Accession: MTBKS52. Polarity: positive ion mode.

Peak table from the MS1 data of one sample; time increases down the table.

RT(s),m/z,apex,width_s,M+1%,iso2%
1050,509.484,2.4e1,9,-,-
1050,504.445,1.8e1,10,-,-
1050,769.691,1.2e1,6,-,-
1050,560.509,5.3e1,21,-,-
1050,649.642,5.3e1,6,-,-
1050,609.613,5.1e1,6,-,-
1050,645.596,4.4e1,6,-,-
1050,575.529,4.2e1,8,-,-
1050,549.513,4.1e1,9,-,-
1050,732.720,4.1e1,5,-,-
1050,670.627,4.0e1,7,-,-
1050,546.497,3.6e1,9,-,-
1050,532.473,3.2e1,6,-,-
1050,744.737,2.9e1,9,-,-
1050,537.910,2.6e1,5,-,-
1050,545.483,2.5e1,5,-,-
1050,626.660,2.4e1,5,-,-
1050,514.536,2.0e1,7,-,-
1051,631.587,5.3e1,22,-,-
1051,510.500,3.6e1,2,-,-
1051,584.609,3.1e1,5,-,-
1051,495.452,1.2e1,4,-,-
1051,642.592,5.5e1,6,-,-
1051,567.569,5.1e1,12,-,-
1051,615.553,4.9e1,21,-,-
1051,581.581,4.4e1,4,-,-
1051,600.547,4.1e1,4,-,-
1051,421.332,2.3e1,3,-,-
1051,521.473,2.3e1,6,-,-
1051,236.977,2.0e1,4,-,-
1051,639.538,1.9e1,5,-,-
1051,685.655,1.9e1,4,-,-
1051,499.504,1.5e1,9,-,-
1051,576.914,1.3e1,3,-,-
1052,579.563,5.8e1,7,-,-
1052,614.553,4.7e1,8,-,-
1052,647.623,4.7e1,5,-,-
1052,362.930,4.1e1,5,-,-
1052,691.685,2.8e1,4,-,-
1052,569.842,2.7e1,9,-,-
1052,1221.731,2.1e1,5,-,-
1052,611.509,1.8e1,4,-,-
1052,526.526,5.1e1,15,-,-
1052,524.515,4.6e1,9,-,-
1052,563.537,4.3e1,6,-,-
1052,510.493,3.8e1,3,-,-
1052,561.512,3.6e1,5,-,-
1052,641.577,3.5e1,5,-,-
1052,587.528,3.3e1,6,-,-
1052,703.692,3.0e1,4,-,-
1052,569.466,2.0e1,5,-,-
1052,513.523,1.9e1,5,-,-
1052,217.108,1.9e1,4,-,-
1052,170.095,1.3e1,6,-,-
1053,647.612,4.8e1,6,-,-
1053,534.498,4.6e1,9,-,-
1053,603.562,4.6e1,7,-,-
1053,700.662,4.0e1,14,-,-
1053,572.513,3.3e1,7,-,-
1053,535.490,3.1e1,8,-,-
1053,528.547,2.9e1,8,-,-
1053,576.552,5.7e1,4,-,-
1053,704.676,5.6e1,8,-,-
1053,536.511,5.5e1,8,-,-
1053,673.638,3.5e1,8,-,-
1053,625.646,3.1e1,11,-,-
1053,484.484,2.4e1,3,-,-
1053,519.459,2.2e1,5,-,-
1054,607.588,5.8e1,11,-,-
1054,600.538,4.3e1,7,-,-
1054,698.656,3.6e1,5,-,-
1054,570.473,2.3e1,4,-,-
1054,741.857,1.6e1,5,-,-
1054,468.453,1.4e1,4,-,-
1054,575.516,4.8e1,7,-,-
1054,574.536,4.5e1,4,-,-
1054,682.630,4.2e1,4,-,-
1054,643.586,4.0e1,19,-,-
1054,496.482,3.6e1,10,-,-
1054,666.819,2.8e1,6,-,-
1054,733.711,2.1e1,4,-,-
1054,511.501,2.0e1,6,-,-
1054,399.309,1.7e1,8,-,-
1055,273.168,5.2e1,13,-,-
1055,623.630,4.8e1,5,-,-
1055,574.521,4.3e1,6,-,-
1055,549.509,3.8e1,14,-,-
1055,559.486,2.5e1,7,-,-
1055,487.364,2.4e1,10,-,-
1055,124.087,1.2e1,8,-,-
1055,674.645,5.5e1,8,-,-
1055,691.670,3.9e1,13,-,-
1055,186.148,3.6e1,7,-,-
1055,182.190,3.4e1,15,-,-
1055,781.179,2.5e1,2,-,-
1055,699.655,2.3e1,5,-,-
1055,462.850,2.1e1,7,-,-
1055,569.855,1.7e1,6,-,-
1056,441.302,5.5e1,6,-,-
1056,614.550,5.1e1,6,-,-
1056,577.543,4.4e1,9,-,-
1056,100.112,4.4e1,5,-,-
1056,716.686,3.8e1,4,-,-
1056,671.611,3.1e1,5,-,-
1056,508.929,1.6e1,15,-,-
1056,413.264,4.9e1,11,-,-
1056,102.128,3.9e1,39,-,-
1056,1022.652,3.1e1,3,-,-
1056,758.737,2.0e1,4,-,-
1057,599.522,3.0e1,5,-,-
1057,644.588,5.7e1,3,-,-
1057,686.650,4.3e1,8,-,-
1057,732.700,3.5e1,5,-,-
1057,1045.750,3.0e1,5,-,-
1057,215.126,3.0e1,9,-,-
1057,613.531,2.8e1,7,-,-
1057,326.877,2.7e1,6,-,-
1057,532.484,2.3e1,3,-,-
1057,722.909,2.2e1,3,-,-
1058,1221.760,4.2e1,4,-,-
1058,766.736,2.5e1,5,-,-
1058,498.505,2.1e1,4,-,-
1058,834.723,2.0e1,4,-,-
1058,746.756,2.0e1,4,-,-
1058,808.806,1.7e1,3,-,-
1058,640.611,5.0e1,5,-,-
1058,1022.665,4.7e1,7,-,-
1058,530.839,4.2e1,6,-,-
1058,651.654,4.0e1,6,-,-
1059,576.539,5.2e1,6,-,-
1059,616.583,4.8e1,6,-,-
1059,1142.729,4.3e1,3,-,-
1059,586.522,3.2e1,3,-,-
1059,909.790,2.9e1,3,-,-
1059,823.521,2.4e1,4,-,-
1059,544.475,2.0e1,5,-,-
1059,687.666,1.8e1,5,-,-
1059,1074.735,5.7e1,9,-,-
1059,628.559,3.5e1,5,-,-
1059,773.816,3.2e1,5,-,-
1059,683.644,2.5e1,5,-,-
1059,597.511,2.0e1,4,-,-
1059,1275.711,1.4e1,3,-,-
1060,877.846,5.6e1,9,-,-
1060,1021.638,5.1e1,6,-,-
1060,1149.791,3.9e1,7,-,-
1060,1314.733,3.3e1,5,-,-
1060,1353.757,2.3e1,8,-,-
1060,1000.766,2.0e1,6,-,-
1061,1006.746,5.7e1,10,-,-
1061,401.937,5.5e1,29,-,-
1061,1081.801,4.7e1,8,-,-
1061,716.676,4.4e1,6,-,-
1061,1285.749,3.7e1,5,-,-
1061,510.488,3.2e1,5,-,-
1061,1414.682,2.9e1,3,-,-
1061,1450.719,2.9e1,8,-,-
1061,1013.820,4.6e1,6,-,-
1061,575.534,4.3e1,5,-,-
1061,1221.741,3.6e1,5,-,-
1061,1382.731,3.6e1,6,-,-
1061,1346.696,3.4e1,5,-,-
1061,703.863,3.0e1,7,-,-
1061,655.573,2.7e1,3,-,-
1061,622.427,2.6e1,6,-,-
1061,1422.813,2.6e1,5,-,-
1062,870.775,5.6e1,12,-,-
1062,609.451,5.2e1,6,-,-
1062,1210.701,4.4e1,7,-,-
1062,625.635,3.4e1,7,-,-
1062,681.616,2.9e1,5,-,-
1062,1076.774,2.8e1,3,-,-
1062,1482.649,2.7e1,3,-,-
1062,710.643,2.6e1,4,-,-
1062,523.491,2.5e1,10,-,-
1062,839.823,2.4e1,5,-,-
1062,871.790,1.5e1,4,-,-
1062,564.549,5.7e1,4,-,-
1062,619.588,5.3e1,4,-,-
1062,945.840,5.2e1,9,-,-
1062,589.538,4.0e1,13,-,-
1062,730.686,3.9e1,4,-,-
1062,431.920,2.6e1,12,-,-
1062,644.909,2.2e1,6,-,-
1062,1075.747,2.0e1,4,-,-
1062,544.483,2.0e1,4,-,-
1062,582.857,1.9e1,5,-,-
1062,722.421,1.8e1,10,-,-
1063,938.760,5.8e1,11,-,-
1063,642.591,4.4e1,11,-,-
1063,546.487,3.2e1,3,-,-
1063,684.620,3.2e1,4,-,-
1063,720.716,3.1e1,4,-,-
1063,294.933,2.2e1,6,-,-
1063,242.926,2.2e1,6,-,-
1063,658.622,5.5e1,9,-,-
1063,581.570,4.8e1,4,-,-
1063,686.656,4.3e1,6,-,-
1063,1142.716,4.2e1,6,-,-
1063,600.534,3.4e1,5,-,-
